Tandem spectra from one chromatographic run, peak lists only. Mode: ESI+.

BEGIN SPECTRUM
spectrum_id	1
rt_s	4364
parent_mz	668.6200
# ProductMz	Relative intensity
369.3906	38
370.3995	100
371.4156	69
382.3936	2
416.0521	3
440.3827	3
522.9839	3
536.4678	3
538.7446	3
580.7970	3
610.6112	5
632.8488	3
633.7822	3
640.4410	3
650.7301	35
651.6517	11
652.4883	4
END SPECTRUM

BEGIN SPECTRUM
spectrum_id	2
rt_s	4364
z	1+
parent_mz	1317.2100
# ProductMz	Relative intensity
372.3475	34
541.7108	29
638.8926	22
661.0446	36
666.5834	23
706.8180	100
708.8908	40
709.7161	49
714.8301	70
730.5961	21
739.0979	29
739.7733	30
740.8118	24
742.7999	24
753.8995	24
755.8705	44
979.0343	76
1014.3513	32
1019.3242	27
1051.1895	41
1058.9978	24
1105.1442	24
1118.3296	25
1162.0938	44
1219.0604	26
1269.3275	27
1282.2086	26
1299.4518	92
END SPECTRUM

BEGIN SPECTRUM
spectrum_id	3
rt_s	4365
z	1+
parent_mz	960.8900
# ProductMz	Relative intensity
575.6224	5
576.6023	11
577.6191	9
578.6920	4
579.6420	3
603.6533	18
604.6689	47
605.6586	36
606.6418	4
607.6939	2
631.6848	7
632.6777	22
633.6949	19
634.7107	4
635.7405	3
657.7406	2
658.8160	8
659.7270	32
660.7485	100
661.7041	90
662.6075	3
686.7058	5
687.7445	8
688.7395	10
689.7408	11
926.0409	6
943.0297	15
943.9850	65
END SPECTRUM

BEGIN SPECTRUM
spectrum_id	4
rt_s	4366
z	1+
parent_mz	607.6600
# ProductMz	Relative intensity
282.3153	22
296.3306	8
338.3779	6
352.3939	5
588.6434	14
590.6603	10
607.6579	100
END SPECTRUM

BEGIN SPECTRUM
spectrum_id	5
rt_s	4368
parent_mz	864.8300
# ProductMz	Relative intensity
537.6837	7
538.7002	6
539.7083	6
551.6922	14
563.6461	38
564.5886	21
565.5971	100
566.6176	5
577.6279	53
579.6678	22
583.6683	7
589.7500	6
590.7087	16
591.6270	86
592.5945	6
593.5542	8
605.6162	15
607.7278	7
609.6168	6
788.5593	5
799.9006	7
804.9969	10
806.5457	6
828.9978	5
830.0422	9
832.7390	5
847.0305	39
847.8475	33
END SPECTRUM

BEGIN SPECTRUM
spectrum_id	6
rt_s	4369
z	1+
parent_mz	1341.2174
# ProductMz	Relative intensity
697.6714	3
710.7371	3
711.7794	4
728.6559	5
736.7806	24
737.8022	43
738.8506	31
739.8808	16
754.0669	3
754.7979	4
755.8251	7
764.8050	77
765.7878	100
766.9071	3
767.7793	5
780.8517	4
781.8885	22
783.9808	3
790.9840	40
791.7576	6
792.7015	4
793.8855	8
821.1254	3
1004.1050	3
1280.6072	3
1282.1631	4
1324.3091	11
1325.2963	6
END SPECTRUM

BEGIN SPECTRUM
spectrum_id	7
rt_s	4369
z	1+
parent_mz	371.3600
# ProductMz	Relative intensity
147.1501	28
148.1051	37
149.1152	42
150.1806	41
151.1182	28
175.1869	36
176.1812	32
177.1313	27
190.2232	61
203.1760	38
204.1858	73
205.1932	43
206.1947	30
216.2522	61
217.2380	41
219.2497	43
220.2686	27
235.2449	53
244.3010	98
245.2352	100
259.2947	93
260.3115	75
261.3137	50
273.3090	26
288.3435	67
289.3484	72
329.0746	86
353.3080	51
END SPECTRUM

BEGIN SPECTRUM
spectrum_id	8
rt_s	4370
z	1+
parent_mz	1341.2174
# ProductMz	Relative intensity
127.9474	7
256.2326	6
344.8643	9
499.9946	6
526.3586	7
674.3555	7
736.6370	45
737.6399	75
738.6416	46
764.6677	100
798.3702	6
918.3307	6
1135.6422	8
1161.9644	9
1188.9597	6
1263.2605	8
1268.6735	8
1298.0460	13
END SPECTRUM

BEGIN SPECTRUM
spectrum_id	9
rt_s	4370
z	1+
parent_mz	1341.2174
# ProductMz	Relative intensity
736.7582	38
737.7659	55
738.8407	32
752.7463	3
753.8887	3
754.8401	9
756.7390	3
762.8860	3
764.7367	100
765.8002	4
766.8461	2
779.8185	3
780.8287	3
792.8619	5
974.9048	2
1108.7878	2
1323.4147	8
1324.4854	4
1325.6600	2
END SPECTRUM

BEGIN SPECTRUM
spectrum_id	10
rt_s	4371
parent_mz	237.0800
# ProductMz	Relative intensity
116.9681	40
134.9786	5
195.0359	100
237.0829	13
END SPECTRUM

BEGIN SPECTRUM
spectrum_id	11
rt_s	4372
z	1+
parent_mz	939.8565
# ProductMz	Relative intensity
587.6771	2
589.6564	34
615.7292	3
617.6856	3
627.6558	2
629.7059	2
641.6863	20
654.7019	3
655.6762	13
656.6708	8
657.6853	12
658.6348	3
682.7103	7
683.7913	12
882.0973	2
906.0676	2
922.1470	8
923.2557	19
924.0129	100
924.7911	3
END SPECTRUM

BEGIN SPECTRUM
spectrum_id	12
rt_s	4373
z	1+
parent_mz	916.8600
# ProductMz	Relative intensity
563.6940	9
564.6492	24
565.6265	18
577.7789	3
589.7150	3
591.7313	4
593.7094	3
603.7112	11
606.7267	3
615.6514	7
616.6835	9
617.6519	32
631.6666	9
632.6719	9
633.6869	8
634.7697	7
635.7168	5
643.7548	4
656.7827	2
657.7672	5
658.7599	4
659.7141	10
660.8333	7
688.7827	3
882.1055	5
898.0541	5
899.2058	30
900.0028	100
END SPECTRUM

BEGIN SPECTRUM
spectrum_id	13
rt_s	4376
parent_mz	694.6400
# ProductMz	Relative intensity
282.3364	17
327.2072	7
356.3684	34
357.4003	26
369.4123	42
370.3994	100
371.4020	65
467.4059	4
536.4637	4
551.8217	4
576.7330	4
590.9924	8
592.3882	4
596.6846	5
606.7523	9
611.6036	5
620.7955	5
633.6153	6
636.6296	6
638.7788	8
648.8616	6
652.1089	4
658.7130	4
659.7261	7
662.9281	7
676.5635	66
677.7097	85
686.2346	5
END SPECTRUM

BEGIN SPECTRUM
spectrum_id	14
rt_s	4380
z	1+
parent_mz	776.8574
# ProductMz	Relative intensity
370.3925	5
758.1704	4
759.8068	100
END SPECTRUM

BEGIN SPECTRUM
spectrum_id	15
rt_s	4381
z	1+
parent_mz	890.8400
# ProductMz	Relative intensity
538.7095	5
563.6815	6
564.6838	5
566.6599	7
575.6265	5
577.6353	27
589.6442	20
590.7025	10
591.6232	100
593.6132	5
603.6553	34
604.6714	17
605.6670	42
606.6688	30
607.7143	27
617.6565	29
622.8313	6
631.6321	5
632.7739	10
633.7153	15
634.7832	5
832.8374	4
844.0884	10
854.9524	4
856.0291	13
872.2134	10
873.0270	31
874.0302	48
END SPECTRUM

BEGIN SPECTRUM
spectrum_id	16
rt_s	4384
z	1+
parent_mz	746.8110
# ProductMz	Relative intensity
95.0855	3
97.1013	2
109.1013	4
123.1170	3
125.0002	2
184.0732	100
340.3575	8
368.3889	6
605.5464	2
746.8120	97
END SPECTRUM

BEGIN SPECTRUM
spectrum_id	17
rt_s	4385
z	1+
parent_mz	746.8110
# ProductMz	Relative intensity
184.0166	50
326.3768	9
338.4016	4
340.3654	40
368.3898	22
424.4845	3
478.5220	4
491.5547	3
547.5131	9
564.7934	5
603.6512	4
604.9468	9
605.6592	100
606.5940	3
621.8101	4
648.7021	4
686.7968	11
687.8131	3
688.6049	9
690.8162	4
700.8175	4
702.9490	4
704.8008	4
710.8785	12
711.8074	9
718.9449	4
728.8177	90
729.7866	80
END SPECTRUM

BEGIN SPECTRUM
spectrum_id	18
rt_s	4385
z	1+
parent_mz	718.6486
# ProductMz	Relative intensity
184.0124	13
354.4355	3
368.7261	4
369.4016	100
370.1376	4
392.4568	2
394.4658	3
450.6801	2
577.6648	85
578.6000	3
657.8760	2
658.8257	3
660.8055	4
674.1599	3
675.0322	2
676.9442	3
682.9512	6
683.7906	2
686.8820	3
690.0607	4
700.0236	17
700.8485	34
701.7344	37
END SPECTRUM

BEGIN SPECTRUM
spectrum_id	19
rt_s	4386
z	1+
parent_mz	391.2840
# ProductMz	Relative intensity
71.0720	14
113.0830	40
148.9952	94
166.9694	18
261.0108	22
279.1439	100
373.3159	10
END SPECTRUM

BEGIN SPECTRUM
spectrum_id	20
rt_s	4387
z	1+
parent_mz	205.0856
# ProductMz	Relative intensity
93.1319	10
105.0992	4
107.1098	6
114.1302	3
121.1643	5
123.1360	10
130.9628	4
135.1653	20
141.1068	4
146.1403	13
147.1336	21
149.0251	100
161.1788	2
163.1502	22
169.1230	4
176.1567	3
187.1508	57
188.1273	21
193.9298	4
END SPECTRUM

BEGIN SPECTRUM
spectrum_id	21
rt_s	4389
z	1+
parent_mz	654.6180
# ProductMz	Relative intensity
205.1577	5
353.4266	5
367.3267	5
373.4367	6
381.3862	4
396.7539	4
398.4152	6
409.4798	8
493.2246	4
495.5270	6
506.4163	4
552.7452	5
578.4536	13
581.0920	7
594.3775	10
595.4105	10
596.5992	15
599.4619	4
608.6036	10
610.5466	9
612.4617	4
618.6768	20
619.6202	9
636.0062	11
636.6868	100
637.5674	37
638.4321	5
646.0720	6
END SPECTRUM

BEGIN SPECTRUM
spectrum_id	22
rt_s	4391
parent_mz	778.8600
# ProductMz	Relative intensity
356.3881	9
371.4167	3
372.3565	4
734.7393	3
743.6847	19
760.2158	4
761.0034	23
761.8827	100
762.5624	3
END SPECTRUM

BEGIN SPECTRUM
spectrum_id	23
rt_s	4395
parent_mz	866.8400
# ProductMz	Relative intensity
537.5537	17
551.5586	14
553.5167	8
563.4663	12
565.6193	99
566.6462	11
567.6254	19
579.6288	86
583.7178	9
585.6770	17
591.6713	8
592.7249	15
593.6113	99
607.7494	40
621.6772	13
635.7459	10
782.7394	19
806.6860	11
808.8286	19
810.8925	10
822.9810	10
831.0646	8
832.0961	8
834.0426	9
839.0930	9
848.8707	100
849.8821	56
861.5332	9
END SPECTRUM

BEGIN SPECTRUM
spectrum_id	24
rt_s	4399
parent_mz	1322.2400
# ProductMz	Relative intensity
578.7681	9
666.7010	13
682.1605	23
694.8008	43
695.7655	70
696.6644	12
708.7009	35
709.9786	30
710.7538	12
711.8776	11
734.7818	67
735.8326	65
736.8690	100
737.8557	59
762.8400	10
790.9744	12
1064.1993	9
1070.8693	13
1132.3137	11
1208.0652	12
1235.5737	9
1262.2246	25
1275.6597	11
1278.4838	14
1286.6342	29
1293.0000	13
1304.4823	28
1305.7317	13
END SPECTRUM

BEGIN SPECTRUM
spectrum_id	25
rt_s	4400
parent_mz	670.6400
# ProductMz	Relative intensity
196.2168	3
210.2671	4
369.4289	44
370.3778	100
371.3593	49
375.4137	4
414.3150	15
442.5034	3
482.3791	9
483.4115	7
509.3699	5
511.5240	3
516.5913	3
542.5492	3
552.7375	9
553.7419	38
557.5355	3
583.6146	5
597.6357	7
610.5945	9
611.5654	8
612.4604	7
613.2628	5
635.6575	4
650.1161	3
652.6752	64
653.6525	27
661.6813	3
END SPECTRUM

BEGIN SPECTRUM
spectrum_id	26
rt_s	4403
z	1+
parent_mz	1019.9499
# ProductMz	Relative intensity
243.2621	3
287.2838	4
363.4023	5
367.4516	4
369.4122	100
635.8133	3
637.7888	4
649.8053	20
651.7668	54
655.7304	4
663.8054	10
677.7566	4
689.7406	20
691.8415	4
697.8911	13
703.7244	14
717.9047	9
723.7988	9
731.8700	19
737.8386	38
743.8087	11
745.8406	3
757.8086	9
800.0173	3
811.9417	6
813.8918	4
908.1246	5
1002.1246	12
END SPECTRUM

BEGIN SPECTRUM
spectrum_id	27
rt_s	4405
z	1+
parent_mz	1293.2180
# ProductMz	Relative intensity
605.6287	8
653.7926	9
675.4297	17
680.7373	24
692.9183	9
706.7649	54
708.7871	79
731.2155	31
734.7918	23
736.9814	13
754.8094	11
899.0768	12
947.4155	13
1039.9103	9
1041.8705	32
1081.6644	17
1085.2512	16
1087.2422	12
1097.9589	14
1165.2887	9
1190.3271	13
1194.4718	9
1224.2448	15
1233.3575	25
1257.4034	10
1263.9937	10
1275.3505	100
1276.0439	15
END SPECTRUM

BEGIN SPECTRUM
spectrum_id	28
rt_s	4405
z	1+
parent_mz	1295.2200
# ProductMz	Relative intensity
536.8566	6
638.7592	10
666.7607	27
678.7227	12
680.7336	20
681.7646	8
692.7224	49
694.7204	51
695.7336	6
708.7839	100
709.7363	9
720.7732	10
734.7361	65
736.8466	16
762.7112	6
803.2094	6
957.0902	8
1041.0107	9
1041.8170	8
1042.9532	11
1044.0403	11
1062.1057	8
1153.8472	6
1169.4069	6
1237.3547	6
1265.1283	6
1277.2269	27
1278.3385	13
END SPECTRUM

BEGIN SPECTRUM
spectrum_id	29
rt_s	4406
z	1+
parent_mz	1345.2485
# ProductMz	Relative intensity
502.5827	13
625.2029	14
694.8994	13
708.8420	14
734.8781	35
740.7008	14
742.8862	13
756.6411	18
758.7552	20
762.6769	22
766.5469	12
768.7684	11
770.5708	11
784.7689	99
787.0283	14
825.2723	19
988.7156	10
1035.9497	23
1107.9545	10
1204.3179	12
1243.4504	18
1258.0741	10
1283.4105	24
1299.5457	18
1300.4740	11
1327.2777	100
1328.6848	22
1336.1332	33
END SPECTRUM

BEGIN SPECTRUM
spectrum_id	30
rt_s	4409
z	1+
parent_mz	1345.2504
# ProductMz	Relative intensity
549.2728	17
550.7780	24
609.7772	18
639.9785	17
667.0378	19
706.7238	31
708.5524	30
709.8755	22
722.8109	25
734.6760	82
736.7469	100
744.8301	23
762.8762	50
764.9622	24
770.8015	18
772.8633	35
787.5642	23
987.1866	19
1096.0667	25
1109.3950	22
1224.0890	24
1247.9916	19
1280.3322	32
1293.9021	26
1311.3733	66
1319.5435	30
1329.3511	99
1330.4205	34
END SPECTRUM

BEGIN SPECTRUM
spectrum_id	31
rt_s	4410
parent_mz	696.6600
# ProductMz	Relative intensity
106.1300	55
145.0902	79
223.8554	62
228.1014	49
262.9285	51
311.2972	100
417.1731	63
424.6780	50
573.5854	51
668.2662	57
668.6575	64
END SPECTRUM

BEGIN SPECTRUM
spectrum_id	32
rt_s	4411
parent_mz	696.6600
# ProductMz	Relative intensity
243.2253	2
311.3874	4
329.3430	4
369.3763	44
370.3927	100
371.3862	66
372.0761	3
468.4702	2
549.7622	4
551.8423	3
637.8337	2
638.5575	3
661.6645	3
678.1495	5
678.8591	20
679.6920	18
END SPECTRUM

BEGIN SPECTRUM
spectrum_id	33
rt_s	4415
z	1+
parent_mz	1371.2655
# ProductMz	Relative intensity
519.4195	14
585.5469	22
603.8508	19
731.6934	18
764.7473	20
765.8798	98
766.9584	65
769.0446	56
783.6787	13
785.0477	16
787.0450	19
788.5083	15
793.9669	28
808.0984	22
808.8939	18
810.8845	19
819.0171	13
821.6996	21
1035.1316	18
1040.0372	15
1172.6261	17
1273.5396	19
1291.5591	28
1310.4359	22
1313.5449	13
1322.7308	21
1353.2224	100
1353.9524	50
END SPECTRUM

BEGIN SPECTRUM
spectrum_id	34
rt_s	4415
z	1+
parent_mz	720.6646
# ProductMz	Relative intensity
97.1009	5
106.8813	8
109.1010	7
157.1970	4
161.1297	5
177.7965	5
184.0731	100
197.9251	5
219.8800	5
282.9058	4
352.3797	5
356.3896	6
369.3525	7
412.0968	5
413.0113	5
460.9619	5
540.1026	5
END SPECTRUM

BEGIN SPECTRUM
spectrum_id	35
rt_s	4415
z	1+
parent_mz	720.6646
# ProductMz	Relative intensity
369.3564	100
702.6880	3
703.7500	15
END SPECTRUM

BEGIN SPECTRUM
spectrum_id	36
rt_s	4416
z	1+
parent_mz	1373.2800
# ProductMz	Relative intensity
587.9358	11
611.0985	12
736.8488	12
744.8066	10
762.8665	27
764.8708	10
768.8459	12
784.9222	18
787.0082	24
788.3844	11
811.9011	13
812.8987	11
923.0078	11
957.0912	11
1008.1263	13
1034.9606	12
1114.1752	12
1261.4178	11
1271.4224	17
1273.4858	10
1314.5916	13
1315.6262	10
1338.5969	10
1341.2373	10
1354.4064	12
1355.6080	100
1356.4110	15
1364.6135	22
END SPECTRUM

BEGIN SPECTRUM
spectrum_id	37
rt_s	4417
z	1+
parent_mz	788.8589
# ProductMz	Relative intensity
109.1011	2
124.9997	3
184.0732	100
185.0770	9
186.0779	3
284.2950	6
788.8575	49
END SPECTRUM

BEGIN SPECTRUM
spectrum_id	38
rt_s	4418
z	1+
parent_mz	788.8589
# ProductMz	Relative intensity
184.0555	70
185.0982	8
284.2689	16
361.3785	5
368.4473	8
402.4935	4
420.4346	15
421.4459	4
521.7148	3
522.8079	4
552.7487	15
592.8715	3
603.6493	17
694.4178	4
728.8871	8
729.7191	4
730.7896	5
743.1354	4
743.9785	5
746.7419	3
753.1459	13
753.9645	19
760.0190	5
761.1455	5
769.9453	10
770.9214	100
771.9187	98
772.9314	4
END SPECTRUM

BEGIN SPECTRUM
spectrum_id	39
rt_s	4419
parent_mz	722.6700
# ProductMz	Relative intensity
106.8798	34
133.0851	55
184.0730	100
212.9514	22
250.7918	20
291.2322	63
310.3449	30
394.7768	24
502.9120	20
573.7051	26
592.6687	29
639.0281	21
END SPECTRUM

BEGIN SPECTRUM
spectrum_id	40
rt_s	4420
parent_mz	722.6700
# ProductMz	Relative intensity
369.3703	38
370.4120	100
371.3715	56
372.0583	3
646.5980	3
662.0896	2
662.7900	7
663.8768	8
664.6968	4
665.7607	3
676.5868	2
679.7236	2
686.9012	2
687.7156	3
704.5745	39
705.6355	52
706.4406	3
END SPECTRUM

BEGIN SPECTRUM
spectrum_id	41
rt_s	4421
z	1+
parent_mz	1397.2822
# ProductMz	Relative intensity
765.7983	4
766.8408	6
785.9205	6
786.8480	6
791.0785	6
792.8541	25
793.8842	40
794.8459	7
795.8383	12
811.8572	9
818.8899	6
820.8262	49
821.8754	100
822.8301	10
823.7916	6
849.8732	6
851.9219	4
1060.2589	6
1144.2762	5
1145.9940	16
1147.1899	11
1195.0225	4
1280.4543	6
1296.6632	4
1335.5175	5
1339.8396	11
1362.5972	9
1380.5450	20
END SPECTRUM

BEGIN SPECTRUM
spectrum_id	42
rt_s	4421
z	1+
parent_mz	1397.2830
# ProductMz	Relative intensity
694.8179	4
764.6595	6
784.8682	4
792.8898	36
794.0045	10
795.0227	6
807.9452	6
809.0190	4
809.9049	11
810.9092	5
819.0707	3
820.8602	100
821.8838	6
823.0675	7
836.7400	13
848.9189	11
849.5278	5
1057.0454	4
1143.9832	7
1145.0404	19
1146.1421	5
1336.8943	3
1337.6318	3
1339.3091	4
1362.1118	5
1367.8586	4
1379.4429	12
1380.2969	6
END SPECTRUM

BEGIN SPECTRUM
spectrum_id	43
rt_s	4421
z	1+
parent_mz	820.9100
# ProductMz	Relative intensity
124.1123	1
268.2998	1
269.3032	1
296.3307	2
297.3342	1
353.4006	1
506.5641	1
507.5688	5
508.5716	3
534.6007	1
535.6002	4
536.6038	3
549.6120	1
550.6196	1
562.6270	2
563.6304	11
564.6350	10
568.6343	1
590.6596	1
591.6647	4
592.6650	5
676.6396	1
722.7551	3
723.7607	1
801.8972	1
802.4481	1
802.9006	14
820.9132	100
END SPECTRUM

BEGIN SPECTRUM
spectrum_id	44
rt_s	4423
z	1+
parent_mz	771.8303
# ProductMz	Relative intensity
165.1287	4
309.3179	4
337.3846	5
379.3816	5
463.5567	6
474.6585	7
475.6679	4
491.5798	5
505.6108	8
519.6686	6
533.6769	7
547.7012	5
561.7727	8
603.7827	7
617.6943	4
630.6181	17
631.8005	8
645.7250	7
659.7863	5
673.8704	8
687.8501	7
701.9851	6
711.6874	5
715.8755	9
735.9270	4
745.0452	18
753.8885	100
754.8479	11
END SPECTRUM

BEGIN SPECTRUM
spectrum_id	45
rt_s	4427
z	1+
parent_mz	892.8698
# ProductMz	Relative intensity
201.1046	28
202.1478	6
243.1747	5
537.4662	8
565.5406	10
566.9677	5
577.6385	20
579.6760	9
590.4305	5
591.7075	37
592.6750	11
593.7053	66
605.5769	29
606.6740	5
607.7168	7
619.6913	42
636.7087	6
640.2229	10
813.8483	5
833.7803	7
836.9330	5
844.1016	5
856.9901	8
858.0487	17
865.2290	6
874.3589	34
875.0518	100
876.0226	95
END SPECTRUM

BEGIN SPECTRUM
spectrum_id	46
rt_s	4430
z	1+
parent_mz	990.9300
# ProductMz	Relative intensity
577.6742	18
578.6451	51
579.6295	39
580.5928	2
603.6959	5
604.6558	19
605.6764	27
606.6812	35
607.6687	32
634.7555	3
635.7686	3
661.7256	3
662.6953	7
663.8237	8
687.7925	7
688.7802	26
689.7821	56
690.8038	81
691.7618	100
692.6808	3
715.8096	7
716.8008	33
717.8010	45
718.7351	2
956.1997	3
972.4642	2
973.2074	5
974.0812	54
END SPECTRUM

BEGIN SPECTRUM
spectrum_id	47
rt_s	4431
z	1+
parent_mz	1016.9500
# ProductMz	Relative intensity
576.6707	2
603.6647	18
604.6711	44
605.6577	38
606.6068	3
631.7106	5
632.7112	15
633.7223	13
660.7410	3
661.7515	4
687.7853	3
688.7905	10
689.7997	13
690.7853	5
691.8364	5
714.9183	5
715.8433	27
716.8293	76
717.8247	100
718.9060	2
742.8491	2
743.9650	4
744.8961	2
745.8157	3
982.1492	4
999.3057	6
1000.0862	57
END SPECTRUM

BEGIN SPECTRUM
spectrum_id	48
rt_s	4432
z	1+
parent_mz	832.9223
# ProductMz	Relative intensity
300.3753	4
342.3991	9
355.1072	3
356.2585	3
520.7234	5
548.6710	4
566.8226	3
576.7334	5
590.8381	3
772.8761	6
773.8397	3
774.8701	4
787.0284	3
788.8519	3
798.0022	7
814.9438	52
815.9657	100
816.9846	5
END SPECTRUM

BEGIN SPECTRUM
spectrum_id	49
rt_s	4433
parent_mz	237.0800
# ProductMz	Relative intensity
116.9681	38
134.9786	4
195.0360	100
237.0830	13
END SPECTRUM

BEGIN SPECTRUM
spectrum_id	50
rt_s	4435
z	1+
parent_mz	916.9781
# ProductMz	Relative intensity
592.7566	7
594.8414	3
603.6268	3
617.6666	4
648.8383	2
650.9156	2
843.2335	4
864.1305	11
882.0632	100
898.3185	3
899.1464	18
900.0897	30
END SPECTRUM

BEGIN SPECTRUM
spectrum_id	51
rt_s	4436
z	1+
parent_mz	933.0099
# ProductMz	Relative intensity
549.7094	10
575.6711	3
577.5826	33
579.7078	4
603.6081	13
604.6586	8
605.6307	32
606.7610	7
607.6709	15
629.7916	3
630.6763	8
631.6575	60
632.7542	18
633.6852	77
649.7684	4
651.6278	6
659.7813	29
661.7299	10
687.8772	7
858.0300	3
873.1449	3
875.0175	3
879.9978	9
897.1411	4
898.0651	38
915.0216	31
916.0343	100
916.7882	4
END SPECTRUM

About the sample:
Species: Homo sapiens
MS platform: LTQ Orbitrap Velos
Extract: MPLEx chloroform/methanol, organic phase
Treatment: mock infection
Method: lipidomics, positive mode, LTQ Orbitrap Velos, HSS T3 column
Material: primary human airway epithelial cells
Time: 36 h
Dataset: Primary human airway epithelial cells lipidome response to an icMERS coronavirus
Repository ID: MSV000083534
